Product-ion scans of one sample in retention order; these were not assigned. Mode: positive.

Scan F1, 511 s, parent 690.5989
m/z: 217.1936 297.2556 315.2673 341.3041 371.2914 381.3015 389.3041 409.3332 445.3306 547.4731 575.4951 655.5597 673.5735 690.5980
I(rel): 3.90 13.50 25.42 69.09 4.10 6.71 44.53 6.67 3.64 4.03 12.82 57.62 83.89 100.00

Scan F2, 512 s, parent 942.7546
m/z: 184.0730 882.6931 884.6975 942.7490
I(rel): 7.58 4.48 100.00 48.44

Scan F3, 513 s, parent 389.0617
m/z: 116.9679 134.9790 195.0363 371.0567 389.0572
I(rel): 30.54 4.79 100.00 17.88 4.76

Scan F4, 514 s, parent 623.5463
m/z: 135.1188 264.2639 264.2803 265.2737 267.2913 282.2760 339.2891 340.2916 340.3217 341.3049 371.0398 371.0573 604.6162 605.5411 605.5895 605.6223
I(rel): 7.27 17.54 7.50 19.03 6.81 5.25 95.26 73.29 7.69 5.77 6.02 12.04 17.93 15.20 100.00 12.82

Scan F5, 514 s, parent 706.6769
m/z: 263.2367 407.3131 409.3298 435.3451 573.4847 601.5156 689.5645 706.6708
I(rel): 4.19 5.42 66.44 88.00 100.00 5.16 11.29 13.50

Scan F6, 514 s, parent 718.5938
m/z: 184.0768 245.2264 261.2266 282.2858 339.2932 395.3050 409.3296 419.3191 421.2945 421.3308 423.3458 444.3176 447.3548 524.5473 545.4421 547.4657 547.4965 573.4947 577.5109 585.4808 599.5023 603.4999 603.5320 613.5129 683.5713 701.5557 701.5734 718.5893
I(rel): 1.26 0.97 1.62 3.11 1.99 1.23 1.87 5.87 1.42 21.91 10.83 2.60 1.30 2.83 1.08 6.73 1.78 3.32 7.54 2.99 19.98 1.90 19.81 1.12 1.61 9.22 10.88 100.00

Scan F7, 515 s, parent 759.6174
m/z: 59.0638 184.0726 281.0490 282.0522 299.0489 306.2805 314.7957 339.2894 340.2917 355.0635 504.0991 618.5856 742.5524 759.6157
I(rel): 4.94 6.12 1.13 1.89 1.17 8.68 1.20 6.29 0.62 1.70 4.05 0.84 3.07 100.00

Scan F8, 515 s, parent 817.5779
m/z: 675.6222 676.6283
I(rel): 10.44 100.00

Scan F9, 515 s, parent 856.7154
m/z: 184.0733 658.6399 676.6539 694.6628 838.7144 839.6716 840.6646 856.7068
I(rel): 7.11 2.36 27.22 52.20 3.03 4.97 2.29 100.00

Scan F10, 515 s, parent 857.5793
m/z: 116.9682 195.0356 677.6630 695.6673 857.5765
I(rel): 5.02 100.00 6.57 8.59 50.05

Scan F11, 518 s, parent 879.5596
m/z: 217.0209 451.2836 478.3254 479.3325 550.4847 588.4862 590.4508 602.4971 664.6476 685.5286 685.6605 689.6337 690.6466 696.6395 696.6627 738.6381 820.6337 875.7200 879.5599
I(rel): 5.81 5.29 6.35 4.54 17.20 9.06 13.62 6.11 9.63 100.00 5.43 8.72 8.36 6.57 7.30 15.42 11.89 6.14 25.85

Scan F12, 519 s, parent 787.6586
m/z: 339.2868 340.2913 368.3222 390.2779 391.2845 392.2916 393.2948 395.3495 396.3534 397.3662 398.3689 518.3581 628.6131 645.6144 646.6202 769.6292
I(rel): 7.64 5.84 4.34 7.27 5.67 37.99 32.67 74.84 100.00 12.25 14.22 5.24 4.39 7.55 54.91 7.81

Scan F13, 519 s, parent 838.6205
m/z: 121.1021 164.0073 264.2700 278.2789 292.3052 447.3984 449.3903 521.4644 547.4831 548.4719 549.4643 628.6085 628.6616 630.6572 646.6452 653.5643 658.6378 658.6629 660.6729 676.6535 697.6133 773.5705 803.6913 808.6946 820.6838 838.6269
I(rel): 0.90 2.11 10.83 2.74 3.16 2.61 1.74 1.88 9.62 17.47 6.74 3.09 1.03 2.06 10.30 6.30 4.14 2.11 8.45 5.35 19.15 3.43 10.49 5.84 17.66 100.00

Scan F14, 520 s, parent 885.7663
m/z: 184.0740 185.0757 339.2884 340.2896 423.3816 424.3873 687.6252 688.6283 706.6237 706.6487 711.6168 712.6266 713.6287 714.6250 836.6096 836.6454 837.6183 838.6277 850.6913 872.7123 873.7104 873.7803 874.7152 875.7108 876.7194 882.8952
I(rel): 75.05 10.92 10.31 9.46 11.01 13.17 7.25 45.23 6.60 16.40 4.85 6.31 7.22 4.13 6.09 5.37 16.16 10.23 12.53 30.55 81.89 4.30 100.00 55.08 11.42 4.32

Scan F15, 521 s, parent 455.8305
m/z: 163.0219 321.2079 339.2162 407.3165 425.3217 455.8246
I(rel): 6.20 100.00 15.64 26.93 7.51 12.95

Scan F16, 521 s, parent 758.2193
m/z: 147.0662 221.0895 281.0514 299.0584 314.2916 341.0210 355.0465 355.0736 415.0145 415.0343 415.0519 429.0771 429.1008 503.0947 503.1147 503.1318
I(rel): 35.87 9.77 100.00 30.31 7.77 80.91 12.39 51.00 13.39 17.53 4.46 55.75 13.62 45.98 55.10 9.83

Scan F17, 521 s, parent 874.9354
m/z: 125.0005 184.0737 185.0766 186.0782 689.6392 871.9018
I(rel): 6.73 100.00 50.45 22.85 7.68 20.84

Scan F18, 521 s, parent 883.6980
m/z: 184.0736 711.6234 835.6168 872.7048 883.6962
I(rel): 11.84 8.12 13.68 100.00 10.41

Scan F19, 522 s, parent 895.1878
m/z: 146.9823 689.6375 711.6227 712.6236 835.6147 836.6150 872.7063 873.7030 895.1884
I(rel): 8.45 27.67 76.04 5.00 100.00 7.72 6.24 6.30 11.64

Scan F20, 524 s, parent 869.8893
m/z: 184.0725 185.0745 208.0019 290.2850 560.4409 573.4742 574.5071 587.4626 597.4158 683.5784 684.5978 684.6144 686.6056 728.6517 810.5840 810.6145 834.6466 834.7247 835.6281 843.7562 844.6956 844.7176 847.6868 848.6939 851.7435 852.6797 852.7115 852.7670 864.6562 866.5684 866.6620 866.7023 866.7366 866.9194
I(rel): 100.00 5.14 10.36 7.73 7.16 5.43 12.69 5.50 9.24 19.77 13.35 21.27 5.94 33.18 15.06 23.68 30.59 13.10 5.46 8.79 18.13 6.59 19.27 12.67 19.86 15.45 25.94 4.97 11.12 15.57 24.49 20.03 7.79 8.90

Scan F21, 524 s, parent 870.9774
m/z: 184.0734 573.4864 685.6071 690.6702 708.6807 835.6920 846.7035 853.6768 853.7297 867.6624 868.5803 868.6799
I(rel): 100.00 4.51 40.11 61.80 99.80 5.12 10.84 6.25 8.73 4.78 4.35 10.01

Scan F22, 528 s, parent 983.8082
m/z: 184.0729 280.2630 282.2785 308.2941 561.5195 587.5349 589.5519 698.5063 700.5240 924.7211 925.7332 966.7798 983.7963
I(rel): 5.04 16.92 22.31 23.39 13.90 14.64 11.54 6.45 5.25 9.38 98.34 73.83 100.00

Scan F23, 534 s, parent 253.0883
m/z: 59.0632 116.9689 134.9798 195.0358 253.0897
I(rel): 49.17 81.93 6.86 100.00 14.01

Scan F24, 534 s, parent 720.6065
m/z: 263.2386 407.3153 409.3332 421.3301 423.3442 425.3676 437.3581 449.3572 521.4449 547.4648 575.4973 587.5093 601.5158 605.5446 615.5275 703.5192 703.5840 718.2691 720.6083
I(rel): 2.17 2.96 1.69 26.05 24.41 1.41 3.85 2.06 1.98 3.93 4.36 4.03 33.42 8.91 3.42 1.48 6.41 1.49 100.00

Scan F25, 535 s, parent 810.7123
m/z: 264.2694 493.4322 519.4391 521.4542 523.4696 537.4476 547.4664 549.4878 551.4915 565.4779 577.5174 630.6153 775.6844 792.6686 793.6838 810.7092
I(rel): 4.17 6.44 34.69 47.58 34.03 17.60 9.09 86.87 3.67 15.62 13.50 8.51 18.60 18.58 21.18 100.00

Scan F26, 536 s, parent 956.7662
m/z: 184.0728 874.6376 898.7232
I(rel): 4.42 8.60 100.00

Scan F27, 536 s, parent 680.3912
m/z: 495.2684 547.4795 551.3188 551.3455 607.3881 663.4406
I(rel): 42.02 6.91 36.43 15.60 35.35 100.00

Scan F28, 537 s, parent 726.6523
m/z: 59.0633 60.0632 123.1168 339.2924 453.3389 546.5239 563.3481 575.5164 585.4015 585.5250 585.5354 611.5220 611.5447 644.4376 644.4601 666.4421 685.4244 691.6608 713.5529 713.5754 724.2076 724.2874
I(rel): 62.23 9.87 4.04 66.31 7.75 4.25 30.22 17.46 4.40 52.82 8.81 13.50 36.01 9.24 54.77 14.09 23.82 19.13 51.04 100.00 9.79 24.48

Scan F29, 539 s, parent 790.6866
m/z: 100.1132 605.5459 790.6853
I(rel): 5.98 100.00 43.18

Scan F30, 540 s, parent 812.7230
m/z: 207.9980 264.2693 521.4521 522.4625 523.4678 524.4774 525.4758 539.4568 549.4866 550.4900 551.4969 552.5093 605.5425 614.6224 627.5283 632.6371 650.6465 777.6976 794.6831 795.6974 795.7427
I(rel): 5.83 9.42 80.08 8.27 100.00 4.31 4.31 6.17 66.36 9.92 24.58 5.20 4.04 9.05 13.98 22.49 5.72 18.76 52.25 30.81 4.28

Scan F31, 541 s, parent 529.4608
m/z: 57.0747 149.1074 161.0999 203.1072 217.1663 219.1729 221.1138 233.2021 235.1709 259.1644 262.9794 335.1424 399.3134 417.3258 473.3986 487.4493 512.3989 529.4601
I(rel): 1.24 2.01 3.91 4.68 3.03 10.77 0.61 5.65 14.81 9.59 0.67 6.77 1.64 0.84 0.89 12.50 3.72 100.00

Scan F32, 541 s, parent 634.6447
m/z: 266.2832 268.2983 284.2949 286.3105 368.3864 616.6339 634.6453
I(rel): 16.46 8.06 3.12 1.42 6.14 27.98 100.00

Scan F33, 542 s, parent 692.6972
m/z: 59.0633 265.2484 577.5184 634.6426 692.6973
I(rel): 14.12 1.36 26.71 2.36 100.00

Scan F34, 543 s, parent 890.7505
m/z: 311.2580 339.2882 573.4833 575.4987 577.5052 591.4952 593.5064 599.4963 600.5034 601.5131 619.5226 837.7186 855.7326 873.7463
I(rel): 4.65 5.29 30.96 43.41 4.50 13.68 6.43 5.06 4.34 40.05 10.30 5.02 100.00 30.10

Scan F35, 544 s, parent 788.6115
m/z: 59.0624 184.0728 339.2771 603.5309 788.6099
I(rel): 1.78 11.51 1.67 37.43 100.00

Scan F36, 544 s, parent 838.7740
m/z: 521.4520 547.4688 549.4844 575.5001 803.7049 821.7191
I(rel): 6.63 44.12 100.00 6.59 19.60 15.91

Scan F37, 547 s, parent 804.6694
m/z: 313.2776 504.3583 505.3832 521.4461 531.4009 533.4160 547.4740 548.4814 549.4837 550.4913 573.4808 575.4973 577.5130 601.5060 601.5260 689.6165 689.6447 786.6894 787.6337 804.6758
I(rel): 4.09 2.70 1.95 2.44 3.06 2.01 9.84 3.13 26.27 6.55 5.83 42.63 2.53 2.95 3.23 1.93 7.28 3.38 7.97 100.00

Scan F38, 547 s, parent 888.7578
m/z: 571.4694 573.4855 575.5011 589.4780 591.4929 597.4858 599.4995 601.5164 615.4965 617.5107 835.7123 853.7239 871.7317 888.7572
I(rel): 7.69 12.20 43.26 22.06 9.64 14.39 7.34 11.13 7.10 20.41 5.57 100.00 8.09 89.36

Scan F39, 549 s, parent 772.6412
m/z: 221.0861 295.1034 369.1180 475.3764 601.5158 690.5643 754.6180 772.6342
I(rel): 6.71 4.46 3.71 4.33 73.44 4.83 7.10 100.00

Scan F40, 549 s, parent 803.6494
m/z: 59.0621 60.0656 184.0716 195.0338 237.2186 415.1927 505.3834 505.4096 506.3826 506.4001 529.3884 530.3877 547.4636 549.4660 549.4927 575.5002 576.4960 609.3288 662.5730 662.6266 688.6041 688.6259 768.6174 785.7106 786.6226 786.6465
I(rel): 31.36 5.23 15.26 18.84 10.40 27.51 15.17 15.17 35.43 15.18 33.64 77.71 100.00 26.37 49.33 5.40 72.14 16.66 23.16 78.15 5.90 93.20 24.95 69.36 72.54 25.24

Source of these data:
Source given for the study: Mus musculus
Material: Sciatic Nerve
Method: positive ion mode
Genotype: db/m control
Health: control
Data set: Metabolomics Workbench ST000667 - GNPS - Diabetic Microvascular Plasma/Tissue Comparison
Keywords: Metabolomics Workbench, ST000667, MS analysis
